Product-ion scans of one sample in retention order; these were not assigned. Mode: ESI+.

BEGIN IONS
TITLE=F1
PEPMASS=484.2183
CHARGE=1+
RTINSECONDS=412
484.2136 64
467.1853 40
449.2245 45
449.1722 100
435.1606 64
431.2167 59
431.1562 39
421.1872 42
417.1465 46
403.1737 58
389.1586 65
371.1478 52
357.1330 53
329.1382 44
325.1433 43
165.0914 42
109.0649 40
107.0857 46
END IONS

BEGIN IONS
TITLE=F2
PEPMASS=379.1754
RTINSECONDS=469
379.1717 100
362.1635 48
361.2030 47
361.1636 50
347.1487 43
329.1754 45
319.1543 39
301.1437 58
241.1226 41
216.1309 48
157.1016 39
149.0600 50
145.1014 40
143.0704 44
119.0856 39
111.0443 53
107.0856 40
95.0856 37
END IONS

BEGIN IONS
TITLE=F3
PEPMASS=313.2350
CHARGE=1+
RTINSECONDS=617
295.1692 63
281.1541 92
253.1595 100
245.1535 68
239.1430 69
227.1071 54
225.1279 56
197.1333 50
193.0871 77
159.0808 51
133.1014 100
121.1011 51
119.0859 86
109.1012 56
109.0649 57
107.0858 58
95.0857 64
81.0701 57
END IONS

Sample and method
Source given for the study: Ocean Environmental Samples
Instrument: Q Exactive
Study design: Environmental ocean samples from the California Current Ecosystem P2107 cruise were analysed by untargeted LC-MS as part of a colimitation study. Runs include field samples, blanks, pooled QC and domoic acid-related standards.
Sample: method: Q Exactive
Data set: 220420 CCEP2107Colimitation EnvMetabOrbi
